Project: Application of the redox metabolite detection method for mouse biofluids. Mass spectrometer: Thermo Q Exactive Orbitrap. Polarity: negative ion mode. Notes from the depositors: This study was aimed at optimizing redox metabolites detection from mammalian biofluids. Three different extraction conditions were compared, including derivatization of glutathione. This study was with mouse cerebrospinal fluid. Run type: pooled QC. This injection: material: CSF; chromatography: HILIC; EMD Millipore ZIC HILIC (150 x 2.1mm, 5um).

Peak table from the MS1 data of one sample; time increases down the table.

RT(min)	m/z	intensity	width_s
3.45	136.004	1.6e5	17
3.45	93.035	1.3e5	24
3.45	175.025	9.4e4	74
3.45	139.989	8.3e4	6
3.45	185.961	8.1e4	15
3.45	854.890	7.5e4	9
3.45	118.041	6.8e4	74
3.45	153.007	4.0e4	14
3.45	522.912	3.4e4	7
3.45	106.736	3.4e4	12
3.45	149.098	2.8e4	8
3.45	249.171	2.7e4	6
3.45	302.968	2.5e4	11
3.45	90.010	2.3e4	6
3.47	382.949	1.7e5	16
3.47	844.899	1.8e5	9
3.47	129.020	1.6e5	34
3.47	170.959	8.7e4	19
3.47	261.959	8.3e4	11
3.47	114.968	7.3e4	15
3.47	339.962	6.6e4	14
3.47	418.943	5.1e4	7
3.47	856.890	3.9e4	6
3.47	113.025	3.4e4	15
3.47	366.971	3.3e4	7
3.50	822.915	2.9e5	10
3.50	89.025	2.7e5	30
3.50	82.996	1.2e5	21
3.50	456.941	1.1e5	10
3.50	268.047	5.5e4	9
3.50	866.881	4.6e4	7
3.50	241.145	3.5e4	3
3.50	533.941	3.1e4	3
3.50	291.950	2.9e4	12
3.52	291.957	1.4e5	16
3.52	96.978	1.0e5	30
3.52	161.010	8.5e4	16
3.52	153.989	7.3e4	7
3.52	532.946	7.1e4	6
3.52	136.041	6.4e4	10
3.52	371.067	5.5e4	58
3.52	109.983	4.8e4	10
3.52	270.252	4.5e4	4
3.55	343.969	1.3e5	15
3.55	372.958	1.3e5	9
3.55	177.093	1.2e5	77
3.55	124.987	9.1e4	7
3.55	144.111	9.0e4	53
3.55	227.072	7.8e4	12
3.55	472.943	4.6e4	4
3.55	432.921	4.3e4	9
3.56	662.126	6.6e4	4
3.57	259.971	2.0e5	6
3.57	128.997	1.8e5	37
3.57	834.907	1.7e5	9
3.57	99.009	8.5e4	44
3.57	481.973	7.7e4	3
3.57	278.984	6.9e4	3
3.59	306.968	1.8e5	6
3.59	128.036	1.5e5	80
3.59	168.082	1.2e5	77
3.59	267.234	9.9e4	184
3.59	395.040	9.7e4	6
3.59	280.237	9.6e4	7
3.62	814.926	2.8e5	13
3.62	395.997	2.5e5	6
3.62	258.013	2.2e5	4
3.62	307.005	2.1e5	13
3.62	87.045	1.9e5	33
3.62	395.024	1.8e5	6
3.62	494.892	1.4e5	6
3.62	264.162	1.4e5	4
3.62	73.030	1.0e5	34
3.64	395.009	2.4e5	9
3.64	233.156	1.9e5	13
3.64	297.154	1.7e5	3
3.64	250.145	7.2e4	6
3.66	286.973	8.5e4	7
3.67	395.016	1.8e5	9
3.69	220.179	3.1e5	12
3.69	257.940	3.1e5	5
3.69	87.995	2.1e5	6
3.69	258.097	1.9e5	4
3.69	258.021	1.5e5	10
3.72	228.997	2.7e5	11
3.72	345.002	2.1e5	6
3.72	417.952	1.3e5	6
3.74	257.933	2.4e5	4
3.74	199.992	1.8e5	6
3.77	87.996	2.7e5	10
3.77	94.996	2.5e5	9
3.77	372.957	2.3e5	6
3.79	661.124	2.8e5	27
3.79	82.996	2.8e5	15
3.79	165.020	2.0e5	6
3.81	154.997	3.0e5	22
3.81	233.977	2.7e5	16
3.84	242.005	2.5e5	7
3.86	262.978	3.0e5	6
3.86	352.982	2.9e5	19
3.86	343.969	2.1e5	6
3.88	417.953	9.0e4	7
3.89	220.180	2.4e5	7
3.91	260.971	2.6e5	8
3.91	286.973	2.1e5	6
3.94	89.025	3.1e5	10
3.94	257.933	3.1e5	4
3.94	87.997	2.4e5	12
3.96	279.234	2.9e5	14
3.96	394.759	2.9e5	3
3.99	306.962	2.2e5	4
3.99	395.172	2.0e5	3
4.01	269.249	2.1e5	9
4.01	381.983	1.6e5	10
4.01	305.979	1.6e5	3
4.01	267.234	1.2e5	7
4.01	322.989	1.0e5	6
4.01	494.892	9.2e4	6
4.04	220.179	2.5e5	7
4.04	95.981	2.1e5	56
4.04	115.041	1.7e5	62
4.04	396.934	1.4e5	7
4.04	417.953	1.2e5	18
4.04	80.966	1.2e5	62
4.04	278.984	1.1e5	7
4.04	200.174	1.0e5	6
4.04	345.002	9.1e4	3
4.06	129.093	1.9e5	25
4.06	185.112	1.6e5	9
4.06	200.014	1.6e5	6
4.06	372.959	1.5e5	15
4.06	87.009	1.5e5	19
4.06	228.206	1.3e5	6
4.06	143.072	1.2e5	137
4.06	284.269	1.1e5	15
4.06	689.158	1.0e5	3
4.06	481.975	7.6e4	11
4.08	395.177	6.1e4	6
4.08	101.061	2.2e5	7
4.08	306.967	1.4e5	9
4.08	105.020	1.2e5	137
4.08	249.151	1.0e5	17
4.08	74.991	9.0e4	107
4.08	432.922	6.3e4	4
4.08	418.945	6.1e4	17
4.11	233.156	1.8e5	6
4.11	297.049	1.5e5	22
4.11	326.190	1.4e5	24
4.11	340.205	7.8e4	18
4.11	280.238	6.6e4	15
4.11	427.943	6.1e4	16
4.11	229.974	6.1e4	3
4.11	472.944	4.8e4	8
4.11	266.153	4.4e4	17
4.13	352.981	1.5e5	4
4.13	103.005	9.9e4	7
4.13	87.996	6.2e4	6
4.16	259.970	3.1e5	4
4.16	265.149	2.9e5	13
4.16	232.975	2.6e5	6
4.16	279.235	2.4e5	13
4.16	293.179	2.1e5	24
4.16	308.993	1.9e5	2
4.16	273.987	1.5e5	3
4.16	261.151	1.4e5	19
4.16	297.155	1.2e5	21
4.16	184.963	1.2e5	26
4.16	303.986	9.7e4	5
4.16	110.989	8.7e4	6
4.16	235.172	8.3e4	18
4.16	215.997	7.0e4	9
4.16	459.331	6.5e4	5
4.16	154.964	6.2e4	9
4.16	532.950	5.9e4	12
4.16	291.977	5.7e4	5
4.16	201.004	5.6e4	7
4.16	273.969	4.9e4	4
4.16	244.987	3.6e4	12
4.18	428.936	4.7e4	16
4.18	241.219	3.0e5	13
4.18	220.181	2.8e5	18
4.18	100.986	2.0e5	21
4.18	148.995	9.3e4	33
4.18	200.175	9.3e4	115
4.18	264.162	8.6e4	12
4.18	185.971	5.9e4	7
4.18	235.123	5.3e4	13
4.18	113.062	4.7e4	33
4.21	76.970	2.9e5	9
4.21	165.021	2.4e5	26
4.21	117.020	1.9e5	51
4.21	128.036	1.8e5	53
4.21	178.994	1.6e5	26
4.21	177.093	1.2e5	54
4.21	835.913	8.1e4	7
4.21	146.026	6.8e4	104
4.21	856.894	6.6e4	10
4.21	239.142	5.5e4	18
4.21	185.083	4.1e4	7
4.21	344.972	3.9e4	9
